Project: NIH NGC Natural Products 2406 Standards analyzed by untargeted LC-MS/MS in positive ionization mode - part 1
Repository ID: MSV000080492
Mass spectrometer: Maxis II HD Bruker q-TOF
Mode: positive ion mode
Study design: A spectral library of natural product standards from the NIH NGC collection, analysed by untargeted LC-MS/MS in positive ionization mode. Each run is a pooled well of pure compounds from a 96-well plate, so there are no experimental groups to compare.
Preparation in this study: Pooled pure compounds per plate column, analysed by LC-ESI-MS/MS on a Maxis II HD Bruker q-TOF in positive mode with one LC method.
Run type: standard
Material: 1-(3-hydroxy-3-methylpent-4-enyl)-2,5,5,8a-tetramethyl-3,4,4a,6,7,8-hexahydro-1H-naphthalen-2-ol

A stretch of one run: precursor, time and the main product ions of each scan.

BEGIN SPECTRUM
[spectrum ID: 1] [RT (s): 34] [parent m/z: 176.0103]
MZ	relative abundance
77.0106	8
79.0203	6
80.0244	5
86.0036	37
86.9945	10
95.0096	100
95.1269	3
97.0048	10
98.8945	2
104.0164	41
106.9991	11
107.9907	7
116.0063	3
125.0125	11
126.0083	6
136.9982	14
146.0079	11
END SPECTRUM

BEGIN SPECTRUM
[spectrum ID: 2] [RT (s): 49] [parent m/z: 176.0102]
MZ	relative abundance
77.9851	8
86.0044	15
95.0093	100
95.9907	7
104.0162	51
116.0044	54
116.1144	7
125.0002	6
136.9587	5
END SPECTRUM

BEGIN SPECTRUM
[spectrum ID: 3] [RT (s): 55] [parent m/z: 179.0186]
MZ	relative abundance
101.0034	100
106.0089	4
108.0093	5
110.0106	18
140.0134	9
141.0057	8
142.9695	5
143.0128	5
157.0110	8
159.0025	9
160.0052	6
END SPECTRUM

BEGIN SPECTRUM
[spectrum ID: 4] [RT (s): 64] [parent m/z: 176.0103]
MZ	relative abundance
77.9370	10
77.9928	6
85.9544	6
86.0050	19
86.1012	9
87.0016	12
95.0104	100
96.0002	19
96.1174	10
104.0124	44
116.0071	27
116.9938	13
120.9681	5
125.0108	26
137.0023	11
146.0088	10
END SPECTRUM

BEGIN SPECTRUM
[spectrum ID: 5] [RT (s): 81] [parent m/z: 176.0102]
MZ	relative abundance
78.0142	10
86.0037	49
86.9938	21
87.9992	8
95.0092	100
96.0010	15
104.0133	58
116.0052	53
116.1285	5
END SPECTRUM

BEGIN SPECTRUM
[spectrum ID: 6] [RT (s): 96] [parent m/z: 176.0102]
MZ	relative abundance
86.0038	35
86.9928	16
95.0095	100
95.9974	12
104.0129	39
105.0127	6
116.0065	51
116.1056	5
117.9950	5
120.9624	4
125.0142	6
146.0085	17
END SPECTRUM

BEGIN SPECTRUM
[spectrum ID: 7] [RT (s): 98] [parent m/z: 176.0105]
MZ	relative abundance
76.9972	7
86.0037	24
87.0264	10
94.9501	3
95.0098	100
96.0028	16
96.9930	7
103.9865	8
104.0141	36
105.0110	6
106.9886	7
108.0111	7
116.0057	47
118.9902	8
125.0062	9
143.8998	4
146.0068	38
END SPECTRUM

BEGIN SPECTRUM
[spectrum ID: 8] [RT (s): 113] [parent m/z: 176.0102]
MZ	relative abundance
76.9979	8
86.0033	26
86.9919	10
95.0095	100
95.9792	3
95.9989	14
97.9957	13
102.9526	5
104.0145	49
107.0010	3
108.0089	3
113.0179	5
116.0064	14
125.0125	4
137.0007	5
139.0022	6
146.0058	9
END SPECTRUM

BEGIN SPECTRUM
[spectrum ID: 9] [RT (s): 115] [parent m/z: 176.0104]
MZ	relative abundance
77.9883	21
79.0205	6
86.0057	23
86.9948	9
88.0017	7
95.0102	100
99.0036	8
102.9579	6
103.9920	4
104.0150	92
107.0030	7
107.9893	5
116.0070	28
118.9455	9
125.0131	14
146.0042	14
END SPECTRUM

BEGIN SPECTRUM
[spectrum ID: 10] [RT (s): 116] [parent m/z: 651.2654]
MZ	relative abundance
149.0221	2
277.1064	15
278.1095	3
337.1281	100
338.1302	20
END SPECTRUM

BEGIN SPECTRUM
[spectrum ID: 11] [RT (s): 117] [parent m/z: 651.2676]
MZ	relative abundance
277.1056	11
337.1277	100
338.1324	15
END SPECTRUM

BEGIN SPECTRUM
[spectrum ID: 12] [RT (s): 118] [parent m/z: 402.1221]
MZ	relative abundance
153.0684	17
181.0628	15
190.0928	31
193.0138	37
209.0559	15
221.0588	18
239.0675	16
249.0539	24
251.0694	36
261.0534	45
267.0656	16
277.0536	19
279.0680	36
289.0497	17
295.0645	65
307.0645	72
309.0789	27
319.0643	46
323.0576	16
337.0747	36
384.1103	31
402.1219	100
END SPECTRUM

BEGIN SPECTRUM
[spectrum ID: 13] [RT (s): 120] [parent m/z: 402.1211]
MZ	relative abundance
177.0179	24
190.0889	24
193.0131	24
233.0598	12
237.0570	20
251.0721	17
261.0569	19
265.0528	13
277.0503	12
279.0666	17
289.0504	19
293.0819	12
295.0622	45
307.0632	27
308.0680	10
309.0715	15
319.0602	22
323.0597	30
337.0721	13
355.0856	11
384.1122	26
402.1208	100
END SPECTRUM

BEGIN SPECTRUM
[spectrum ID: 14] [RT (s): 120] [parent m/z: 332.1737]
MZ	relative abundance
79.0539	49
81.0696	31
97.0288	12
103.0539	29
105.0467	11
109.0668	33
111.0385	11
111.0810	100
117.0679	16
118.0691	15
127.0083	11
131.0833	20
133.0606	24
145.0652	40
147.0835	12
159.0826	43
163.0390	31
163.0751	34
164.0741	19
177.0898	12
205.0830	43
223.0957	14
END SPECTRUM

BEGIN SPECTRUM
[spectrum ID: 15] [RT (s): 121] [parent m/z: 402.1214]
MZ	relative abundance
177.0190	31
190.0862	24
193.0136	56
205.0641	13
209.0608	16
237.0560	28
249.0547	11
261.0550	29
265.0494	19
277.0499	15
279.0668	24
281.0435	17
289.0504	14
295.0615	49
307.0600	29
309.0774	34
319.0602	33
323.0564	28
337.0700	34
355.0820	16
384.1105	25
402.1192	100
END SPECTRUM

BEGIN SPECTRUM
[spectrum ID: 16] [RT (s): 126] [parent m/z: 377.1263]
MZ	relative abundance
77.0403	7
79.0551	10
95.0231	5
95.0499	43
96.0528	15
121.0657	6
123.0467	28
137.0356	8
137.0606	5
147.0407	6
151.0390	100
157.0636	5
165.0558	66
183.0625	13
184.0682	6
193.0495	14
209.0545	5
221.0632	5
262.0396	5
284.1082	5
285.0564	4
285.0797	5
END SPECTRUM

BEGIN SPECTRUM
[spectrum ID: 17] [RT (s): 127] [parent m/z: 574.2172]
MZ	relative abundance
91.0539	3
97.0675	3
119.0565	3
123.0446	5
126.0533	3
137.0613	6
151.0409	70
152.0449	4
165.0544	100
166.0630	6
183.0776	5
193.0496	14
207.0679	6
225.0778	14
240.0810	3
243.0842	9
279.0800	3
307.0622	9
319.0622	5
359.1191	5
368.1152	13
377.1195	4
END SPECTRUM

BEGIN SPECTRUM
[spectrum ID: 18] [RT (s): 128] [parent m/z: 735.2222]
MZ	relative abundance
189.0787	2
190.0872	11
249.0554	4
261.0554	2
277.0505	12
278.0518	3
279.0647	3
307.0616	47
308.0660	7
319.0614	5
325.0710	3
368.1145	100
369.1190	20
370.1248	3
END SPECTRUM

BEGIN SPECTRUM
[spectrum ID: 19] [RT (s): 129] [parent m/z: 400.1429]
MZ	relative abundance
137.0609	7
177.0170	8
188.0702	8
190.0859	100
233.0619	14
249.0531	11
251.0712	7
261.0549	22
263.0717	10
277.0640	9
305.0669	8
307.0609	19
308.0716	7
319.0614	13
320.0581	35
335.0837	49
336.0876	18
350.1062	14
382.0744	15
382.1322	100
383.1327	21
400.1404	44
END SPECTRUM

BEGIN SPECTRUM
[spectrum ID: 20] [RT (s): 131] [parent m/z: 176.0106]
MZ	relative abundance
76.9976	4
79.0206	4
86.0049	15
86.9926	5
94.9568	5
95.0094	100
95.9985	10
96.9607	3
100.1325	6
104.0145	29
107.9989	5
109.9891	5
116.0064	49
116.9857	4
117.0017	5
125.0096	14
134.9790	5
146.0074	30
152.9965	3
170.9658	5
END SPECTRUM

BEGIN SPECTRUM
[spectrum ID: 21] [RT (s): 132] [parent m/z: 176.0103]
MZ	relative abundance
77.9966	10
86.0037	25
86.9913	7
95.0089	100
95.0741	8
96.0086	7
96.9919	8
104.0127	34
107.9924	7
116.0046	43
116.0330	10
116.9956	20
125.0122	45
126.0038	3
146.0080	48
END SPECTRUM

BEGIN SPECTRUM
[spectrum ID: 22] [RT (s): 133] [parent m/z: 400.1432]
MZ	relative abundance
79.0199	16
136.1270	15
153.0210	14
162.0679	13
177.0226	19
186.1123	17
189.0760	13
190.0843	100
213.0451	20
217.0545	13
232.0570	13
239.0263	15
261.0519	19
294.0710	13
297.0687	13
306.0746	31
307.0602	20
308.1101	15
320.0503	30
382.1381	62
383.1292	22
400.1487	25
END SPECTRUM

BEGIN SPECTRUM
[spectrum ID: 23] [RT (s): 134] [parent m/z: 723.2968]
MZ	relative abundance
151.0761	5
178.0867	22
191.0955	2
192.1020	3
341.1637	3
356.1871	100
357.1895	17
358.1914	2
END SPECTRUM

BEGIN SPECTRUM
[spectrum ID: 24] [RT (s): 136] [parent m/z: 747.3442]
MZ	relative abundance
165.0913	6
192.1024	41
193.1045	3
356.1872	100
357.1911	17
END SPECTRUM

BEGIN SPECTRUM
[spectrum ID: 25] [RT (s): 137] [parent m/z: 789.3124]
MZ	relative abundance
72.0807	19
95.0490	9
107.0536	3
120.0811	6
123.0466	9
151.0391	100
152.0458	4
153.0564	7
166.0876	16
167.0865	4
169.0486	7
192.1025	18
193.0506	15
211.0618	16
229.0718	10
265.1544	86
266.1584	6
345.0958	10
356.1848	21
363.1099	7
525.1658	4
789.3193	12
END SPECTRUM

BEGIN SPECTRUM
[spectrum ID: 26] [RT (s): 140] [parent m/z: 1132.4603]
MZ	relative abundance
165.0920	5
192.1024	25
193.1062	2
356.1880	100
357.1904	17
END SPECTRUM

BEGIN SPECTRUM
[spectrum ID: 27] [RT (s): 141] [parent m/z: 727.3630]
MZ	relative abundance
149.0610	6
164.0834	10
165.0906	6
181.0848	3
190.0869	6
191.0922	3
192.1034	5
208.0963	9
324.1634	3
340.1498	2
354.1715	16
355.1767	8
356.1815	2
372.1820	100
373.1854	16
374.1888	2
END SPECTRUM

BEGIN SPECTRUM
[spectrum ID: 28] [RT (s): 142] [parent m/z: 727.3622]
MZ	relative abundance
149.0591	6
150.0660	4
164.0832	13
165.0898	7
181.0860	4
190.0851	8
192.1022	3
208.0958	10
324.1573	4
338.1414	2
339.1462	2
340.1523	2
354.1710	16
355.1773	7
372.1820	100
373.1855	18
374.1825	2
END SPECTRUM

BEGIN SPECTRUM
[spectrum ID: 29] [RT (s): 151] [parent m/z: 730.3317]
MZ	relative abundance
79.0547	7
81.0706	11
95.0506	8
97.0291	12
111.0812	95
117.0712	11
131.0838	5
135.0818	6
145.0642	14
163.0765	16
177.0903	7
179.0703	8
181.0862	5
187.0764	11
205.0855	18
223.0964	31
224.1010	5
255.1244	8
265.1097	13
297.1339	100
298.1418	13
374.1827	14
END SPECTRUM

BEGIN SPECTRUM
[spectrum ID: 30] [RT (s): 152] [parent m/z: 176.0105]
MZ	relative abundance
76.9974	6
77.9855	8
86.0013	22
86.9934	9
95.0102	100
95.9993	18
99.0027	7
100.9245	5
104.0162	32
116.0070	49
116.9954	5
118.0020	15
125.0116	16
145.9985	6
END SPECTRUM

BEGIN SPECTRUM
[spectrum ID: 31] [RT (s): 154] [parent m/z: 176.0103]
MZ	relative abundance
76.9952	10
86.0031	33
94.9310	4
95.0088	100
95.9977	16
102.9488	5
104.0151	52
105.0152	6
116.0058	19
116.9959	5
125.0115	7
137.1763	6
170.9930	2
END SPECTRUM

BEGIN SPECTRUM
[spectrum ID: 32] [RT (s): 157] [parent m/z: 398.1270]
MZ	relative abundance
165.0565	11
188.0697	30
206.0829	20
250.0887	5
264.0656	10
276.0638	7
278.0764	10
279.0781	7
291.0991	7
294.0761	7
306.0675	9
309.1027	7
320.0541	7
321.0624	7
336.0846	17
350.0658	8
362.1107	6
364.0849	10
365.0905	13
380.1149	100
381.1215	13
398.1283	20
END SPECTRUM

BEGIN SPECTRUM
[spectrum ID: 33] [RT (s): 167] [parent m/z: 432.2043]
MZ	relative abundance
109.0283	13
134.0574	32
137.0622	41
162.0560	84
163.0517	28
180.0681	82
191.0659	13
199.0689	13
203.1096	17
239.0709	22
269.0822	100
269.1295	17
294.1346	20
299.0954	57
300.1065	13
316.1232	36
317.1254	20
337.1465	29
338.1410	13
355.1524	14
356.1888	40
372.1799	100
END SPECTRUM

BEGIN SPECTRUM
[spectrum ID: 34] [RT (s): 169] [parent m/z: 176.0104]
MZ	relative abundance
86.0042	23
86.9945	8
87.9919	3
95.0100	100
96.0023	12
97.0067	3
98.0089	2
104.0148	35
105.0136	3
111.0242	3
113.0185	3
116.0072	23
118.0032	2
118.9921	4
123.9958	3
125.0105	5
146.0067	6
END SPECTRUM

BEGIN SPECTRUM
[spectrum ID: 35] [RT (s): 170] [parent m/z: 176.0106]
MZ	relative abundance
77.9881	4
86.0044	33
86.9958	13
87.9948	4
94.9482	6
95.0094	100
96.0014	11
102.9461	4
104.0153	59
109.9859	4
114.0131	4
116.0076	28
116.0552	3
117.0071	6
125.0114	26
126.0106	4
127.0048	4
136.9589	4
137.0060	4
146.0078	8
154.9724	4
156.9968	6
END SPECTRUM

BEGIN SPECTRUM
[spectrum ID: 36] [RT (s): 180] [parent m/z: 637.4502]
MZ	relative abundance
93.0715	29
95.0862	35
105.0699	43
107.0855	46
109.1010	48
119.0862	32
121.1022	35
133.1002	44
135.1174	37
145.1026	38
147.1171	44
149.1343	41
159.1180	42
161.1320	31
173.1332	37
175.1482	36
187.1493	35
291.1971	50
305.2100	60
601.4288	47
619.4396	52
637.4495	100
END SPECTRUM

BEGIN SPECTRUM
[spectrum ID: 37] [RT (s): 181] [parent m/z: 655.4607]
MZ	relative abundance
95.0831	22
107.0850	26
109.1035	44
119.0857	40
121.1013	31
133.1005	29
135.1160	35
145.1017	50
149.1334	44
157.0970	23
161.1322	45
163.1483	77
173.1331	45
205.1247	26
231.1384	23
283.2124	22
287.2018	26
301.2207	44
305.2121	44
319.2297	100
601.4207	28
637.4491	23
END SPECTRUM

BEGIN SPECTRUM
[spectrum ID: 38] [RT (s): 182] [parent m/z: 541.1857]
MZ	relative abundance
167.0380	5
179.0362	10
190.0892	5
216.0744	7
230.1238	5
235.0262	19
236.0311	5
247.0222	45
248.0270	11
260.0908	5
262.0415	9
316.0848	95
322.0682	6
335.1093	15
364.0783	12
410.0910	25
411.0971	8
480.7385	7
509.1017	9
509.1628	100
510.1530	21
541.1852	18
END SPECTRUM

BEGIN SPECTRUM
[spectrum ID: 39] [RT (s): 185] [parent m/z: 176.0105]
MZ	relative abundance
76.9986	13
77.0399	3
77.9871	7
85.9864	4
86.0033	14
86.9913	5
87.9288	4
95.0102	100
96.0113	6
97.0012	5
97.9968	3
104.0158	37
107.0054	4
113.0185	3
116.0074	16
125.0122	11
137.0018	2
145.9947	3
147.0035	2
155.0105	3
END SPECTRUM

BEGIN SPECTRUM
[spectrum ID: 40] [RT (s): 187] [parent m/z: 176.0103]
MZ	relative abundance
76.9951	8
86.0039	37
86.9930	11
95.0085	100
97.0054	11
102.9503	3
104.0133	58
107.9901	3
116.0026	30
117.0037	4
117.9998	3
120.0017	3
125.0124	4
134.9788	3
136.9569	2
146.0078	7
END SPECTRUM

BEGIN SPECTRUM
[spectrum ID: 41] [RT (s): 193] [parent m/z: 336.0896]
MZ	relative abundance
177.0698	10
197.9763	13
205.0613	9
215.9861	10
224.1506	8
235.0657	13
236.0720	9
261.0601	9
263.0614	31
276.0569	9
278.0754	9
290.0471	18
291.0502	17
292.0625	99
293.0778	12
307.0450	8
308.0677	8
308.0941	11
318.0447	23
320.0570	100
321.0611	68
336.0857	68
END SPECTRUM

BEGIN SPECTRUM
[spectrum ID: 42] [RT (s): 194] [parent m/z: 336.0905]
MZ	relative abundance
101.9504	30
119.9585	15
155.9837	23
187.0560	15
215.9835	27
217.1465	16
234.0604	28
235.0672	28
236.0733	26
248.0490	15
261.0534	25
275.0557	14
275.9779	18
278.0843	31
290.0470	41
292.0612	94
293.0691	52
306.0730	22
318.0455	17
320.0593	100
321.0630	73
336.0879	58
END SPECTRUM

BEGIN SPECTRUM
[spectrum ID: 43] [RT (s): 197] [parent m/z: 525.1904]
MZ	relative abundance
130.0633	3
135.0410	3
146.0623	3
151.0397	3
163.0432	4
219.0295	17
220.0327	3
226.0779	3
231.0301	56
232.0304	3
246.0400	15
272.0918	3
300.0860	56
301.0895	11
348.0863	9
394.0938	23
405.1597	3
447.1609	4
493.0826	3
493.1640	100
494.1679	25
525.1905	21
END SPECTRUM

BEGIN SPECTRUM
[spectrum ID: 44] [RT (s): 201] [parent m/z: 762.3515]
MZ	relative abundance
163.0394	17
164.0432	3
255.1038	5
269.0823	100
270.0836	14
287.0929	16
288.0984	4
299.0945	11
355.1531	12
373.1660	6
END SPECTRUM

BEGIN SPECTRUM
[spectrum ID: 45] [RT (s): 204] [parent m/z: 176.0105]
MZ	relative abundance
79.0201	2
83.9527	4
86.0025	29
86.9922	11
94.9260	3
94.9892	2
95.0096	100
95.9983	8
97.0044	4
97.9474	2
98.9823	3
102.9527	2
104.0150	28
107.0040	3
116.0052	32
125.0099	4
134.0140	3
146.0076	13
END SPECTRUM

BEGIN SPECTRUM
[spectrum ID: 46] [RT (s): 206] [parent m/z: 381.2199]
MZ	relative abundance
72.0803	7
95.0878	10
105.0728	9
107.0849	20
133.0982	7
134.0981	7
141.0474	7
145.0873	59
147.1189	9
168.0741	7
170.0685	6
177.0860	11
179.0853	7
187.0264	9
189.1459	9
236.1429	67
237.1433	21
282.1505	100
283.1566	14
284.1579	7
315.1887	7
329.1934	10
END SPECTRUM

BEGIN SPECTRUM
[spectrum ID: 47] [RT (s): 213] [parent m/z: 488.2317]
MZ	relative abundance
163.0397	15
237.0885	8
251.1064	7
253.0852	7
263.0714	9
265.0879	12
267.1003	7
281.0815	8
293.0829	13
295.0956	28
296.1062	11
309.1520	16
313.1089	9
321.1203	9
333.1523	22
337.1096	25
351.1626	56
352.1667	14
355.1181	35
393.1710	100
394.1732	26
411.1815	27
END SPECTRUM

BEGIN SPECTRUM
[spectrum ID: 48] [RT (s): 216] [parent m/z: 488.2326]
MZ	relative abundance
119.0872	12
190.0645	15
279.1020	27
284.1002	14
287.0997	14
288.0966	17
291.0992	16
293.1147	22
295.0971	34
303.0872	14
305.1638	28
307.0929	22
309.1462	19
310.1504	23
321.1982	16
337.1063	27
351.1564	100
351.2123	13
356.1221	14
393.0720	13
393.1713	98
395.1868	13
END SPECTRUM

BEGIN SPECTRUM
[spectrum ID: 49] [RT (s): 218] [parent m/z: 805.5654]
MZ	relative abundance
95.0864	7
133.1010	5
135.1172	9
145.1016	6
147.1165	6
157.1013	5
161.1334	8
175.1494	7
215.1800	6
311.2762	10
321.2609	10
339.2708	22
349.2553	7
355.2648	23
356.2688	8
357.2823	12
367.2650	51
368.2687	13
385.2753	100
386.2802	21
403.2867	36
404.2921	8
END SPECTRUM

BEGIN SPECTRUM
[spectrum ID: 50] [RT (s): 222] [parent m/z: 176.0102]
MZ	relative abundance
77.0004	8
86.0053	33
86.9936	8
87.9289	3
95.0099	100
96.0015	28
97.0023	15
100.9809	8
104.0142	29
107.9917	6
116.0064	22
116.1285	8
125.0141	11
136.9581	6
146.0077	14
161.0353	4
END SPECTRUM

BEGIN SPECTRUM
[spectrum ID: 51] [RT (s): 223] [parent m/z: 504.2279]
MZ	relative abundance
163.0413	12
163.0738	10
217.0861	19
253.0895	14
265.0839	17
281.0833	27
293.0774	12
309.0799	26
309.1479	13
321.0808	24
339.0890	25
340.0905	13
349.1413	11
353.1061	63
371.1183	66
377.1426	100
378.1498	21
395.1497	13
409.1648	61
410.1819	26
427.1733	17
428.1842	10
END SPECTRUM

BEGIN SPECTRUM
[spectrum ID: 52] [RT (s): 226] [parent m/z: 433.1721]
MZ	relative abundance
79.0208	6
133.0296	16
163.0394	100
164.0422	15
211.0761	5
219.1057	6
225.0928	13
240.0772	10
241.0840	6
255.1035	28
256.1044	6
267.0651	6
269.0836	58
270.0855	26
287.0912	7
299.0956	23
300.0982	24
311.1661	8
325.1456	12
337.1497	6
355.1574	14
356.1582	7
END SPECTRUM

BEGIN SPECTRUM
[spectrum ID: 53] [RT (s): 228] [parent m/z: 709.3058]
MZ	relative abundance
163.0389	20
197.1025	9
210.0686	8
225.0888	22
240.0809	10
253.0834	11
255.0756	28
255.1047	90
256.1070	20
265.1622	13
267.0706	8
269.0824	24
278.1313	8
279.1455	9
299.0935	35
300.0937	9
311.1688	18
325.1450	58
326.1489	12
337.1502	16
355.1571	100
356.1556	9
END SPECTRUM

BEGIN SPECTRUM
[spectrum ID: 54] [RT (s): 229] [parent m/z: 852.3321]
MZ	relative abundance
158.0354	3
163.0399	60
164.0423	7
181.0501	3
219.1062	4
255.1014	5
269.0832	28
270.0850	5
287.0950	5
299.0933	26
300.0985	4
355.1563	6
356.1597	3
377.1387	25
378.1422	7
437.1601	100
438.1646	31
439.1671	2
440.2840	2
END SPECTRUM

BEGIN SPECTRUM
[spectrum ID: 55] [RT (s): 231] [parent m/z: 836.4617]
MZ	relative abundance
143.0779	13
157.1020	19
159.1172	26
163.0383	12
171.1140	15
173.1324	100
183.1156	16
197.1313	19
199.1486	100
201.1646	15
223.1502	13
225.1646	54
226.1731	14
243.1751	44
249.1633	13
267.1768	21
285.1876	87
286.1877	14
299.0916	16
303.1967	39
355.1593	16
405.2650	47
END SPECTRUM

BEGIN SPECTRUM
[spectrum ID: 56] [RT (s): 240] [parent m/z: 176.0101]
MZ	relative abundance
77.9779	12
79.0016	8
85.9937	12
87.0042	15
95.0083	100
95.9979	9
104.0122	19
116.0077	18
137.0018	10
146.0054	11
160.1139	11
END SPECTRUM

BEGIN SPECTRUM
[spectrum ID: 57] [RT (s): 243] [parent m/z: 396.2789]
MZ	relative abundance
119.0858	59
120.0896	13
121.1016	17
125.0616	24
133.1019	45
143.0863	22
147.1182	17
149.1319	21
159.1187	17
167.0716	21
171.1168	25
175.1064	12
189.1633	54
191.1802	14
215.1833	35
228.1065	12
245.1262	14
279.1671	17
291.1615	12
315.1945	21
347.2220	100
348.2229	22
END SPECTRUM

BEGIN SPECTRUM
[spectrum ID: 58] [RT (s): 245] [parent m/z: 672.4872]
MZ	relative abundance
91.0547	18
93.0684	15
95.0871	20
97.0286	11
107.0876	21
109.1028	22
119.0801	10
121.1031	30
135.1168	39
149.1327	21
171.1031	13
173.1320	14
201.1644	15
203.1799	17
217.1252	10
223.1348	12
231.1395	10
273.2255	17
301.2176	61
319.2279	100
320.2342	20
619.4431	11
END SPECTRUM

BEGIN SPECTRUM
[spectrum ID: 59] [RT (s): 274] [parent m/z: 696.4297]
MZ	relative abundance
163.0400	2
269.0839	2
287.0958	2
299.0987	2
430.1588	1
441.1472	2
454.1708	1
456.1843	1
459.1694	3
473.1829	2
580.3118	1
624.3450	1
638.3959	3
639.3906	2
652.4092	3
664.4059	3
666.3848	12
667.3886	4
668.3912	1
680.4028	8
681.4037	4
696.4339	100
END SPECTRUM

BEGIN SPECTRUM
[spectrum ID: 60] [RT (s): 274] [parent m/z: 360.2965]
MZ	relative abundance
72.0828	6
78.9857	7
79.0212	100
80.0262	6
81.0694	8
93.0693	6
95.0827	5
97.1032	6
100.0776	5
107.0857	15
111.1157	10
114.0925	17
135.1174	12
184.2199	8
198.1752	6
205.1944	5
247.2501	15
247.2818	7
248.2450	10
265.2554	56
282.2841	59
283.2823	9
END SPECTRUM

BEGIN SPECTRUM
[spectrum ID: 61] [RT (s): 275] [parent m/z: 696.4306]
MZ	relative abundance
163.0378	1
299.0926	1
431.1726	1
440.1578	1
441.1676	1
454.1738	1
458.1552	1
459.1717	4
472.1768	2
473.1917	1
638.3848	8
639.3878	2
640.4028	1
652.4001	4
664.4067	2
665.4123	1
666.3786	12
667.3844	3
680.4025	7
681.3992	2
682.4173	1
696.4338	100
END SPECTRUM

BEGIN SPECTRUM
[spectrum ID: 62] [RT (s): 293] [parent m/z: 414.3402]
MZ	relative abundance
135.0644	5
136.1141	3
148.0763	3
150.0941	2
151.0925	2
162.0907	6
163.0975	14
164.1077	55
165.1073	4
174.0901	2
176.1074	6
178.0852	5
178.1277	2
179.0917	5
192.1028	16
193.1107	7
206.1115	2
368.3328	4
386.3435	23
387.3616	4
396.3273	2
414.3381	100
END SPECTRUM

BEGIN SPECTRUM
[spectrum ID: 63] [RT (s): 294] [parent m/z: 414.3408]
MZ	relative abundance
82.0355	3
132.0831	4
135.0734	7
137.1122	4
148.1198	4
161.0582	3
162.0903	8
163.0990	20
164.1092	98
165.1063	3
178.0848	8
179.0970	9
180.0968	4
190.1229	9
192.1030	22
193.1067	14
204.1079	5
368.2931	3
386.3474	25
396.1353	4
396.3244	9
414.3404	100
END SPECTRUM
